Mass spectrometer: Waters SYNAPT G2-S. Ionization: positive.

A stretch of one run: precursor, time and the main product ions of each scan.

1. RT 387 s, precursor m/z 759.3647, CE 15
# Tall, > 33 %
227.0686 / 248.0607 / 283.1372 / 312.1285 / 456.7249 / 513.2400 / 555.2308 / 560.2321 / 595.1823 / 601.7427 / 601.8123 / 602.1447 / 625.9944 / 669.9105 / 685.9224 / 698.1567 / 708.3781 / 708.8737 / 711.3509 / 713.9771 / 714.8808 / 726.9216 / 730.1617 / 731.3709 / 733.7917 / 734.5790 / 738.8410 / 741.2587

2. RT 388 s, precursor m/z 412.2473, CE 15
# Tall, > 33 %
110.0724 / 115.0854 / 118.9188 / 126.1005 / 129.1026 / 130.0500 / 134.0455 / 136.0621 / 152.0345 / 154.0962 / 155.0802 / 166.0957 / 182.1124 / 183.1244 / 184.1322 / 213.1207 / 223.0812 / 225.1325 / 233.1397 / 248.0997 / 283.1204 / 284.1518 / 304.0987 / 316.1316 / 330.1869 / 346.1743 / 355.7078 / 374.1918

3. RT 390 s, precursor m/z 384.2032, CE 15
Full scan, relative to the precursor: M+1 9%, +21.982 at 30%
# Tall, > 33 %
110.0717 / 176.1196 / 211.1572 / 242.1451 / 253.1143 / 253.1661 / 313.1959 / 318.9347 / 322.1597 / 368.3175
# Medium, 8–33 %
121.0775 / 137.0727 / 146.0981 / 172.0925 / 173.1332 / 174.9025 / 176.0863 / 210.1897 / 213.0927 / 218.1071 / 220.0939 / 235.1210 / 258.1426 / 288.2001 / 290.1442 / 326.6837 / 331.7332 / 369.1809

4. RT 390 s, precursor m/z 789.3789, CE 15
# Tall, > 33 %
779.0423 / 779.3696 / 789.3802
# Medium, 8–33 %
129.1017 / 225.1299 / 595.3174 / 715.3401 / 727.3387 / 745.3453 / 765.3653 / 779.7108 / 780.0490 / 784.3430
# Short, ≤ 8 %
102.0556 / 213.1195 / 369.1231 / 462.6968 / 511.0628 / 686.1372 / 745.2586 / 745.3702 / 746.3572 / 760.8834 / 769.9147 / 779.3526 / 779.3922 / 783.9968 / 787.3512

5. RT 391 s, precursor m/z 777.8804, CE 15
# Tall, > 33 %
129.1013 / 133.0599 / 217.0801 / 227.0659 / 257.1638 / 279.1610 / 442.2061 / 512.4670 / 518.2433 / 523.7407 / 603.1284 / 605.7542 / 638.6766 / 653.7521 / 666.0557 / 678.2263 / 679.5551 / 702.5100 / 719.0179 / 727.3228 / 730.2582 / 742.1696 / 742.4217 / 742.9443 / 760.2424 / 763.5817 / 775.8630 / 776.0358

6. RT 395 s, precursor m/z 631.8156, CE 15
# Tall, > 33 %
129.1041 / 130.0528 / 139.0822 / 165.0992 / 278.0734 / 323.6584 / 394.6631 / 408.7248 / 419.2467 / 458.1978 / 486.3514 / 490.9299 / 492.2813 / 506.0969 / 520.2408 / 541.1779 / 558.0585 / 574.3082 / 575.8693 / 585.2884 / 589.5901 / 591.3176 / 594.3113 / 602.8068 / 602.8247 / 603.5561 / 624.3033 / 630.2839

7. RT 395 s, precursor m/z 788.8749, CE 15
# Tall, > 33 %
129.1019 / 614.0255 / 779.0290 / 779.3789 / 779.6953 / 786.7764 / 788.8718
# Medium, 8–33 %
102.0569 / 130.0491 / 136.0604 / 187.1114 / 189.0345 / 226.0791 / 295.1493 / 313.0524 / 372.7067 / 502.6656 / 615.2093 / 640.5974 / 643.7912 / 695.6259 / 706.2895 / 712.2244 / 730.6931 / 746.3472 / 779.0433 / 780.0178 / 780.3768

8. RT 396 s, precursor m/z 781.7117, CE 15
# Tall, > 33 %
348.0726 / 558.7826 / 766.0264 / 770.0508 / 777.3746 / 781.7152
# Medium, 8–33 %
155.0798 / 213.0925 / 226.0816 / 245.0735 / 326.8283 / 513.7543 / 541.3116 / 611.7483 / 630.2852 / 648.8124 / 672.3516 / 676.3340 / 699.7783 / 717.2812 / 717.3337 / 718.8743 / 746.9460 / 759.0688 / 763.2716 / 768.2939 / 772.0520 / 779.9172

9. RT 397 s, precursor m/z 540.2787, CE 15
# Tall, > 33 %
129.1015 / 169.1333 / 183.1144 / 187.1073 / 301.0390 / 301.0490 / 341.1714 / 341.1780 / 412.2141 / 416.8705 / 425.1963 / 466.9279 / 507.2752
# Medium, 8–33 %
110.0715 / 130.1074 / 157.1102 / 181.0960 / 226.1584 / 244.0901 / 284.1634 / 314.1358 / 376.2282 / 379.1546 / 384.0232 / 473.2333 / 479.1236 / 520.2654 / 523.2682

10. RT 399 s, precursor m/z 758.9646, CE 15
# Tall, > 33 %
752.3596
# Medium, 8–33 %
129.1013 / 155.0816 / 173.0927 / 227.0629 / 228.0700 / 240.1355 / 245.0766 / 248.0893 / 288.1179 / 325.2022 / 409.2056 / 488.4369 / 490.2080 / 546.2256 / 637.8016 / 669.2453 / 681.2499 / 683.3036 / 688.6083 / 702.3693 / 705.1127 / 709.6364 / 713.7675 / 739.5657 / 743.3525 / 750.5500 / 753.3795

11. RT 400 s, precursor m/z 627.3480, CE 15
# Tall, > 33 %
201.1220 / 526.8004 / 583.3138 / 589.7878 / 605.8452 / 627.3453
# Medium, 8–33 %
120.0797 / 129.1023 / 231.1273 / 234.1198 / 419.2021 / 438.1852 / 488.0496 / 511.7091 / 515.8497 / 520.5932 / 525.7935 / 526.3042 / 555.2465 / 556.5443 / 574.3732 / 586.3170 / 586.3855 / 597.8246 / 605.3411 / 606.3438 / 622.8573 / 623.5739

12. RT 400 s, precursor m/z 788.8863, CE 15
# Tall, > 33 %
129.1030 / 337.1531 / 597.7285 / 605.8196 / 662.3325 / 678.3089 / 717.3466 / 719.3479 / 722.8087 / 737.5524 / 742.8425 / 767.3434 / 776.2491 / 777.9557 / 779.3695 / 779.6974 / 780.3985 / 784.5023 / 788.8752
# Medium, 8–33 %
187.1116 / 216.1343 / 380.1981 / 474.2087 / 492.1685 / 531.1476 / 689.3281 / 779.0280 / 785.6505

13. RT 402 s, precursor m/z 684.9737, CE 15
# Tall, > 33 %
213.0875 / 250.1221 / 250.8673 / 364.0941 / 373.2115 / 448.1887 / 461.2385 / 480.1433 / 606.2205 / 615.9570 / 617.2205 / 628.2571 / 639.8422 / 642.6119 / 642.6351 / 646.3376 / 648.3094 / 655.6144 / 659.3110 / 660.3021 / 664.7651 / 670.5067 / 671.0455 / 673.3266 / 673.7859 / 675.2788 / 679.3115 / 680.0386

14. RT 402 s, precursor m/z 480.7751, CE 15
# Tall, > 33 %
129.1001 / 129.1039 / 169.1337 / 253.1658 / 266.0887 / 348.1659 / 363.0363 / 371.2308 / 399.2336 / 399.2407 / 430.7437 / 480.7753
# Medium, 8–33 %
110.0728 / 112.0857 / 115.0893 / 173.1291 / 183.1154 / 247.0703 / 323.0697 / 371.2460 / 379.0895 / 391.7242 / 400.0514 / 439.2344 / 450.2384 / 463.7696 / 470.2979 / 471.7678

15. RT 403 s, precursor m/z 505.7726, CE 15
# Tall, > 33 %
110.0717 / 116.0912 / 126.1046 / 127.0854 / 136.0620 / 155.0828 / 159.0747 / 193.1637 / 197.0886 / 230.1375 / 309.1626 / 341.7706 / 401.2105 / 449.2322
# Medium, 8–33 %
120.0840 / 136.0736 / 187.1483 / 202.0849 / 211.1457 / 251.9543 / 312.1587 / 321.2066 / 333.1378 / 405.1797 / 426.2434 / 449.7256 / 454.2367 / 461.7282

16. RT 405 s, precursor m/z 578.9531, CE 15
# Tall, > 33 %
129.1028 / 147.0775 / 195.0629 / 222.1241 / 391.7014 / 392.2192 / 549.2680 / 552.2479 / 571.2742 / 578.9532
# Medium, 8–33 %
115.0919 / 148.9264 / 164.1210 / 199.1114 / 214.1243 / 249.1013 / 289.0852 / 317.0912 / 376.2101 / 421.2755 / 421.4636 / 439.2333 / 439.8811 / 473.0816 / 520.9207 / 521.2727 / 541.2434 / 564.1404

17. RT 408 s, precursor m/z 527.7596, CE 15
# Tall, > 33 %
110.0712 / 112.1130 / 112.1158 / 129.1022 / 129.1373 / 129.1413 / 136.0780 / 138.0917 / 169.1349 / 180.0824 / 202.1004 / 225.0906 / 236.8147 / 312.0473 / 315.0629 / 355.1617 / 395.1697 / 397.1476 / 416.1852 / 427.6945 / 437.8053 / 461.7081 / 466.2414 / 483.5587 / 492.2267 / 512.2475 / 518.9462 / 527.7666

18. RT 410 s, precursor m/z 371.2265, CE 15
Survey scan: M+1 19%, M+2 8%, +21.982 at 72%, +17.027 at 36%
# Tall, > 33 %
112.0871 / 120.0437 / 120.0797 / 125.0761 / 128.1098 / 129.1034 / 130.0524 / 136.0748 / 138.0890 / 139.0877 / 141.9029 / 142.0514 / 149.1010 / 157.1035 / 173.0714 / 175.0958 / 181.0224 / 185.8644 / 198.0784 / 198.9330 / 208.7615 / 214.9160 / 224.9537 / 244.1018 / 246.0652 / 295.1475 / 308.7061 / 309.9110

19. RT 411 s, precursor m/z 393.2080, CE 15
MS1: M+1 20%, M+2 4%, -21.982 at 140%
# Tall, > 33 %
393.2085
# Short, ≤ 8 %
120.0823 / 124.1121 / 129.1028 / 136.0749 / 138.0679 / 140.9200 / 141.9948 / 152.0714 / 158.8864 / 168.0668 / 183.0815 / 183.1505 / 185.1007 / 205.0441 / 216.0892 / 219.1002 / 222.1576 / 240.0838 / 241.1329 / 257.1011 / 278.8926 / 290.1097 / 298.1465 / 300.1041 / 301.1104 / 332.2198 / 355.7166

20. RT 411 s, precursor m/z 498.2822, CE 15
# Tall, > 33 %
129.1024 / 136.0599 / 165.1380 / 168.1132 / 181.0022 / 195.0862 / 195.1167 / 221.1062 / 224.7766 / 233.0621 / 240.0814 / 242.1744 / 260.1022 / 265.1718 / 271.1485 / 277.1179 / 294.1614 / 330.6700 / 344.9485 / 368.0991 / 399.2393 / 418.2351 / 434.7083 / 451.2495 / 451.4681 / 456.7286 / 456.7455 / 478.7072

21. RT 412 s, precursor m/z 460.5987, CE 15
# Tall, > 33 %
252.0719 / 281.0349 / 295.0456 / 295.0509 / 341.0545 / 342.0555 / 355.0673 / 355.0760
# Medium, 8–33 %
112.9895 / 120.0864 / 129.1004 / 136.0646 / 138.0913 / 142.0336 / 210.0311 / 251.0677 / 254.0609 / 280.9622 / 282.0385 / 287.0512 / 311.0848 / 323.0460 / 326.1707 / 328.7688 / 349.1351 / 412.7231 / 449.7580 / 454.9257

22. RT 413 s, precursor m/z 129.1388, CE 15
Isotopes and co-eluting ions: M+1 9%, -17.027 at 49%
# Tall, > 33 %
105.0708 / 129.1392

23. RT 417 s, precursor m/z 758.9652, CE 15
# Tall, > 33 %
129.1020 / 130.0522 / 133.0604 / 136.0886 / 187.0729 / 226.1210 / 228.0710 / 245.0753 / 288.1200 / 316.1148 / 329.1548 / 358.1583 / 387.1484 / 388.1570 / 487.2031 / 660.2934 / 683.3061 / 684.3040 / 689.2861 / 700.3333 / 707.0193 / 712.6078 / 716.2816 / 724.6790 / 728.8284 / 729.1353 / 740.3264 / 757.3829

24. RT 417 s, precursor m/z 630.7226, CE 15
# Tall, > 33 %
129.1015 / 130.0513 / 424.7558 / 513.9095 / 515.3061 / 541.9749 / 548.1053 / 570.3026 / 581.4205 / 588.2970 / 592.5027 / 597.9202 / 598.5349 / 605.2950 / 615.2841 / 616.0057 / 621.2784 / 623.7211 / 627.7045 / 630.7162
# Medium, 8–33 %
156.0853 / 201.1259 / 227.1111 / 361.6555 / 567.2893 / 574.1202 / 616.6407 / 627.9430

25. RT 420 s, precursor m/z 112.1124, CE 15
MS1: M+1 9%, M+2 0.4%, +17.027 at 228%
# Tall, > 33 %
112.1098 / 112.1149

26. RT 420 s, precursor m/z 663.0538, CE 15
# Tall, > 33 %
113.0727 / 125.0725 / 126.0557 / 129.1024 / 129.1063 / 163.1233 / 167.0838 / 198.1213 / 226.1180 / 292.1695 / 437.1484 / 469.1914 / 501.2538 / 539.9713 / 587.5709 / 604.6240 / 619.5250 / 622.8162 / 638.9535 / 639.1202 / 642.8027 / 644.0648 / 652.2380 / 658.3362 / 658.9286 / 659.1582 / 660.3060 / 663.0469

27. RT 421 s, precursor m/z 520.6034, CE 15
# Tall, > 33 %
116.0715 / 124.0892 / 129.1039 / 130.0496 / 130.0673 / 130.1081 / 136.0626 / 136.0754 / 141.1101 / 199.1054 / 226.0624 / 241.1273 / 269.1474 / 345.1987 / 345.6535 / 369.7986 / 383.1757 / 409.2173 / 411.8689 / 425.2004 / 434.6976 / 437.2055 / 465.2467 / 471.7484 / 479.2130 / 485.8996 / 507.2480 / 512.2499

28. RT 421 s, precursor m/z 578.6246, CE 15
# Tall, > 33 %
110.0720 / 112.0777 / 129.1038 / 328.1310 / 350.1667 / 405.1606 / 510.5922 / 516.2598 / 516.2811 / 520.6160 / 520.9427 / 548.2637 / 549.2878 / 578.6173
# Medium, 8–33 %
159.0602 / 221.1083 / 231.0409 / 250.0967 / 251.0737 / 263.0682 / 289.0627 / 524.2506 / 545.2734 / 557.7258 / 563.0452 / 569.5231 / 573.2607 / 574.2743

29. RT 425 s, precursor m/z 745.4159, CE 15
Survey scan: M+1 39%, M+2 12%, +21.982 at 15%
# Tall, > 33 %
745.4153
# Medium, 8–33 %
129.1040 / 144.0608 / 155.1637 / 286.1480 / 317.1377 / 450.1739 / 483.2317 / 500.1540 / 535.8827 / 578.5904 / 625.7202 / 640.8257 / 648.5468 / 664.8599 / 677.9587 / 683.6299 / 690.2501 / 702.3047 / 712.9762 / 715.2741 / 724.4996 / 725.3518 / 730.3614 / 732.3022 / 735.3409 / 740.0263 / 743.1263

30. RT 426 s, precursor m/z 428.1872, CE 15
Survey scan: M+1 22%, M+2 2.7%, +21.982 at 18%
# Tall, > 33 %
255.0645
# Medium, 8–33 %
248.1262
# Short, ≤ 8 %
129.0697 / 137.0229 / 181.0663 / 199.0741 / 203.0538 / 227.0700 / 237.0539 / 249.1289 / 256.0649 / 256.0706 / 428.1926

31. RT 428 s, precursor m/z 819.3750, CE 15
# Tall, > 33 %
819.3834
# Medium, 8–33 %
794.7054 / 809.3870 / 809.7166
# Short, ≤ 8 %
599.3041 / 710.0707 / 710.0902 / 715.6602 / 728.0051 / 762.6492 / 762.6804 / 769.8680 / 771.0137 / 772.7877 / 774.7074 / 785.0278 / 785.0416 / 785.3881 / 793.9517 / 795.0434 / 796.0474 / 798.7040 / 804.7018 / 805.0555 / 805.3781 / 810.0338 / 810.3815 / 814.0364

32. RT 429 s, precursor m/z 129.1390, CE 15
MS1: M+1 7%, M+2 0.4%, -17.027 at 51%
# Tall, > 33 %
117.0557 / 118.0598 / 125.9674

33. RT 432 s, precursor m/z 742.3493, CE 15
# Tall, > 33 %
110.0716 / 704.2870 / 742.3448
# Medium, 8–33 %
120.0800 / 129.1021 / 167.0853 / 182.1024 / 218.0757 / 244.1344 / 403.1733 / 404.2072 / 421.7329 / 528.1764 / 554.2783 / 612.9700 / 617.9775 / 633.3079 / 637.2999 / 637.3242 / 650.8381 / 654.3820 / 661.9819 / 667.3248 / 678.3145 / 713.5394 / 725.3467 / 731.3715 / 737.3559

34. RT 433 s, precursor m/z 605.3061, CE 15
# Tall, > 33 %
605.3047
# Medium, 8–33 %
103.0554 / 110.0715 / 120.0799 / 120.0842 / 342.9254 / 560.7911 / 596.7874 / 596.8007 / 597.2927
# Short, ≤ 8 %
182.0900 / 208.1045 / 240.9718 / 298.1393 / 408.7254 / 434.2387 / 447.7329 / 461.1776 / 501.7597 / 510.5921 / 526.4648 / 543.2451 / 548.2914 / 553.2439 / 561.3143 / 570.6383 / 597.7974 / 601.2873

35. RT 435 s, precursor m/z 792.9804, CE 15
# Tall, > 33 %
107.9926 / 115.0869 / 171.0762 / 193.0574 / 227.0663 / 387.1523 / 588.2537 / 626.2783 / 674.0595 / 675.2899 / 687.2458 / 697.7874 / 708.3036 / 731.2819 / 740.3654 / 741.5204 / 741.8217 / 741.9854 / 751.7203 / 779.0601 / 779.3271 / 783.3746 / 785.3423 / 785.4020 / 785.9647 / 790.6187 / 791.3561 / 791.4233

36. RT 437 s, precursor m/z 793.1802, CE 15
# Tall, > 33 %
129.1021 / 146.0952 / 245.0760 / 316.1129 / 387.1545 / 457.1734 / 559.3082 / 589.9470 / 593.8605 / 630.7285 / 655.0099 / 709.5753 / 718.2764 / 727.3487 / 736.3500 / 755.3519 / 760.1539 / 763.0436 / 770.6663 / 777.6370 / 780.5746 / 783.8090 / 787.2039 / 789.0746 / 789.5767 / 791.0104
# Medium, 8–33 %
598.7599 / 756.7039

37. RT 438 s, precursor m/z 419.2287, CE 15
# Tall, > 33 %
109.0774 / 110.0691 / 110.0986 / 118.0667 / 120.0808 / 129.1029 / 136.0647 / 173.1311 / 183.1524 / 197.0814 / 198.0784 / 199.0701 / 247.1038 / 258.0582 / 291.1591 / 296.1678 / 301.1155 / 308.7896 / 336.1271 / 336.8046 / 338.2261 / 350.9857 / 355.1702 / 364.1411 / 365.1019 / 401.1611 / 413.2497 / 414.2407

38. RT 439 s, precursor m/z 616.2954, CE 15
# Tall, > 33 %
120.0810 / 129.0661 / 129.1024 / 129.1066 / 136.0759 / 137.0832 / 209.1059 / 235.0837 / 265.9793 / 307.1448 / 418.2018 / 440.2259 / 454.2341 / 487.4645 / 497.7650 / 528.1699 / 528.9700 / 536.2587 / 559.2466 / 583.5745 / 585.2441 / 586.2715 / 594.2588 / 600.6224 / 608.3254 / 610.2910 / 610.9736 / 616.2940

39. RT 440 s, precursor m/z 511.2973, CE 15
# Tall, > 33 %
511.2951
# Medium, 8–33 %
110.0714 / 112.0867 / 120.0797 / 129.1029 / 130.0499 / 141.1029 / 143.8178 / 147.0755 / 155.0848 / 156.0795 / 158.0949 / 196.1116 / 240.1298 / 257.0334 / 312.2181 / 325.2044 / 342.0298 / 361.0411 / 383.4564 / 399.1650 / 400.6910 / 426.1835 / 440.3307 / 479.7477 / 504.2344 / 506.3213 / 507.7639

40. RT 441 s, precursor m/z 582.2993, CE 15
# Tall, > 33 %
126.0562 / 213.1243 / 217.0960 / 229.1345 / 284.1583 / 333.9973 / 380.1860 / 386.6900 / 450.2104 / 468.2781 / 479.5590 / 497.0453 / 510.2735 / 510.9429 / 516.2636 / 518.7712 / 519.2795 / 519.7700 / 528.2307 / 531.7589 / 534.2665 / 538.2800 / 540.7253 / 542.8092 / 550.9354 / 554.9461 / 567.2786 / 582.3030

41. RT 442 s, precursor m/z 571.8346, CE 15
# Tall, > 33 %
120.0787 / 129.1030 / 136.0764 / 153.0665 / 169.0974 / 181.1071 / 183.1477 / 185.0930 / 329.2235 / 357.9920 / 417.1544 / 426.0019 / 427.0081 / 427.9371 / 436.2048 / 498.1911 / 507.7716 / 525.2408 / 549.2390 / 569.6260 / 571.8393
# Medium, 8–33 %
225.1246 / 276.1618 / 284.1226 / 341.1962 / 516.7119 / 532.2023 / 564.8264

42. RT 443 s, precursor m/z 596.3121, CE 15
# Tall, > 33 %
123.0961 / 129.1038 / 136.0775 / 165.0685 / 185.0920 / 282.6891 / 309.1561 / 315.1312 / 344.1002 / 355.1251 / 452.2799 / 484.3253 / 500.2408 / 503.1843 / 552.9015 / 552.9376 / 555.3077 / 557.7103 / 561.7852 / 564.2819 / 573.9341 / 574.7054 / 578.2360 / 581.9082 / 585.2546 / 591.2909 / 591.6196 / 596.3125

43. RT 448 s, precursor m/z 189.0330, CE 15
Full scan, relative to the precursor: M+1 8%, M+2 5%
# Tall, > 33 %
103.0540 / 105.9472 / 109.0534 / 109.0998 / 109.1298 / 115.0556 / 118.0603 / 122.0324 / 129.0648 / 131.9659 / 132.9021 / 132.9073 / 132.9219 / 133.1742 / 134.8908 / 136.0766 / 143.0656 / 146.0629 / 147.0676 / 150.9170 / 164.0914 / 165.1117 / 187.0544
# Medium, 8–33 %
106.0761 / 132.9167 / 134.0651 / 162.0466 / 173.0872

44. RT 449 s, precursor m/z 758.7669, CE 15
# Tall, > 33 %
102.0534 / 112.0400 / 129.1014 / 169.0989 / 171.0770 / 199.0716 / 201.1259 / 227.0676 / 245.0808 / 268.0912 / 316.1102 / 387.1498 / 486.2126 / 569.3065 / 713.6655 / 715.3582 / 720.5446 / 720.9380 / 741.5211
# Medium, 8–33 %
115.0861 / 144.0675 / 189.0892 / 633.2701 / 638.7453 / 717.3434 / 735.3578 / 749.3749 / 757.0438

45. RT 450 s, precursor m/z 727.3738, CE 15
# Tall, > 33 %
129.1016 / 169.0972 / 655.3405 / 655.3547 / 655.6760 / 655.6918
# Medium, 8–33 %
141.1020 / 261.0934 / 294.0596 / 327.1719 / 501.2522 / 552.7552 / 557.7471 / 614.7974 / 681.5878 / 689.6006 / 691.7609 / 700.8793 / 703.5638 / 706.5685 / 707.9705 / 712.3597 / 713.3225 / 714.0301 / 715.1788 / 719.8203 / 719.8671 / 720.7922

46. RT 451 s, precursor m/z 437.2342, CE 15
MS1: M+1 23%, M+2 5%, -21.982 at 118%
# Tall, > 33 %
437.2338
# Short, ≤ 8 %
120.0824 / 167.1964 / 175.0828 / 195.0779 / 233.0583 / 299.8350 / 322.6519

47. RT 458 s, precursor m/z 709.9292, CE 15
# Tall, > 33 %
129.1024 / 655.7438
# Medium, 8–33 %
185.0912 / 195.0764 / 195.1149 / 213.0852 / 226.1173 / 240.1006 / 240.1347 / 628.5184 / 635.3289 / 638.9170 / 655.5366 / 655.9397 / 656.1337 / 656.1438 / 656.3445 / 661.1401 / 661.3428 / 661.5303 / 661.7432 / 691.3484 / 694.6305 / 707.0703 / 707.2141 / 707.3500 / 707.5139 / 707.6376

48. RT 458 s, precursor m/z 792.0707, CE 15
# Tall, > 33 %
792.0724
# Medium, 8–33 %
129.1027
# Short, ≤ 8 %
185.0913 / 209.0913 / 213.0857 / 226.1190 / 240.0961 / 240.1305 / 240.1378 / 544.2018 / 722.8640 / 745.3809 / 767.8937 / 770.8965 / 773.6335 / 773.8832 / 773.8988 / 774.1415 / 780.4027 / 788.6836 / 788.7376 / 788.9008 / 789.0593 / 789.0772 / 789.2432 / 789.5756 / 789.7394 / 789.9064

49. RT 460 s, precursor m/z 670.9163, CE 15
# Tall, > 33 %
129.1019 / 638.7233 / 652.3419
# Medium, 8–33 %
102.0554 / 120.0799 / 187.1468 / 195.1146 / 226.1151 / 240.1295 / 244.1305 / 425.2082 / 578.0011 / 585.2493 / 606.3060 / 606.3222 / 616.1119 / 638.5262 / 643.4246 / 652.5322 / 655.5417 / 655.7492 / 656.1461 / 656.1619 / 656.3308 / 656.5522 / 661.1437 / 668.6302 / 670.9252

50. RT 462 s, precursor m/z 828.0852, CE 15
# Tall, > 33 %
828.0809
# Medium, 8–33 %
129.1022 / 769.3843 / 770.7399 / 826.4253
# Short, ≤ 8 %
101.0714 / 244.1320 / 355.1590 / 658.0261 / 744.1789 / 745.1257 / 753.2298 / 759.3936 / 768.9790 / 774.8355 / 787.3700 / 789.0153 / 795.3684 / 814.4023 / 816.3516 / 820.4131 / 821.9146 / 825.0803 / 825.7508 / 826.5737

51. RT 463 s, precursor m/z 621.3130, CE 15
# Tall, > 33 %
129.1013 / 195.1137 / 226.1173 / 573.8148
# Medium, 8–33 %
152.1471 / 173.1287 / 187.1445 / 195.0771 / 213.0862 / 216.1331 / 239.1536 / 350.1094 / 400.1978 / 431.0020 / 521.2434 / 529.2365 / 537.6564 / 542.1052 / 573.7838 / 586.3035 / 588.2524 / 601.7313 / 605.3174 / 606.2874 / 612.6757 / 613.3090 / 615.7039 / 617.5207
